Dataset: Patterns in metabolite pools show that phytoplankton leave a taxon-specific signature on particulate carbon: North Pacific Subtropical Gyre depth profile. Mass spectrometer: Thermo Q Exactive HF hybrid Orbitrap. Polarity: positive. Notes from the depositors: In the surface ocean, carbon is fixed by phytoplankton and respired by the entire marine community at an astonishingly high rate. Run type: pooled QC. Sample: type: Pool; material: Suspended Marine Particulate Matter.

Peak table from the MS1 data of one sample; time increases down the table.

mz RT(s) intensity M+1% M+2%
129.091 212 2.6e4 - -
173.960 212 2.0e4 - -
162.088 213 2.3e4 - -
121.076 213 2.1e4 - -
180.124 213 2.8e4 - -
488.729 214 3.1e4 - -
302.208 214 2.2e4 - -
135.044 214 2.0e4 - -
112.087 215 1.8e5 - -
112.095 215 7.5e4 - -
214.900 215 2.4e4 - -
146.980 215 3.8e4 - -
181.145 215 2.3e4 - -
141.047 216 8.5e4 - -
186.956 216 5.7e4 - -
273.167 216 3.3e4 - -
251.186 216 2.7e4 - -
126.055 216 2.2e4 - -
113.035 216 2.1e4 - -
143.070 216 2.1e4 - -
177.114 216 2.1e4 - -
511.241 216 3.1e4 - -
279.171 216 1.9e4 - -
271.118 217 2.8e4 - -
334.186 217 2.6e4 - -
316.223 217 3.2e4 - -
432.281 217 5.9e4 - -
415.254 217 3.2e4 - -
111.081 217 2.6e4 - -
179.129 217 2.4e4 - -
171.102 217 2.2e4 - -
433.532 218 2.9e4 - -
178.109 218 3.3e4 - -
110.522 219 5.8e4 - -
204.196 219 2.5e4 - -
206.045 220 3.8e4 - -
142.939 220 2.0e4 - -
99.014 221 2.5e4 - -
241.105 221 3.4e4 - -
213.284 221 2.5e4 - -
214.900 221 2.2e4 - -
285.205 223 3.1e4 - -
416.250 223 1.2e5 20 -
421.205 223 7.7e4 - -
399.223 223 7.2e4 - -
110.522 223 6.7e4 - -
444.281 223 4.6e4 - -
250.180 223 3.0e4 - -
239.089 224 1.3e5 13 -
155.070 224 3.2e4 - -
331.137 224 2.1e4 - -
375.163 225 2.0e5 15 -
217.107 225 1.6e5 11 -
370.208 225 1.4e5 19 -
398.239 225 1.0e5 18 -
335.170 225 9.7e4 20 -
279.171 225 9.0e4 19 -
173.081 225 5.2e4 - -
262.165 225 2.3e4 - -
260.186 226 4.0e4 - -
110.522 226 6.5e4 - -
353.217 227 2.8e4 - -
99.014 228 2.4e4 - -
158.003 229 3.7e4 - -
214.064 229 3.4e4 - -
142.052 230 2.8e4 - -
366.213 230 2.5e4 - -
213.284 230 2.0e4 - -
343.137 231 4.6e4 - -
338.181 231 1.9e4 - -
375.163 231 9.3e4 - -
370.208 231 5.4e4 - -
118.069 231 3.9e4 - -
335.170 232 5.2e4 - -
329.150 232 4.7e4 - -
141.051 232 1.9e5 - -
124.041 232 1.2e5 - -
143.049 232 3.0e4 - -
164.067 232 2.4e5 6 13
125.038 232 1.3e5 - -
182.033 232 4.3e4 - -
141.006 232 3.7e4 - -
124.044 232 3.7e4 - -
165.068 232 2.9e4 - -
181.072 232 2.8e4 - -
159.017 232 2.7e4 - -
180.575 232 2.3e4 - -
169.046 232 2.1e4 - -
192.062 233 3.1e4 - -
183.078 235 3.7e4 - -
152.017 235 1.4e5 - -
170.118 235 5.1e4 - -
188.128 235 2.8e4 - -
172.133 235 2.1e4 - -
146.060 236 7.7e4 - -
180.073 236 1.5e5 - -
216.095 236 8.8e4 - -
339.069 236 6.3e4 - -
214.064 236 3.7e4 - -
214.115 237 3.9e4 - -
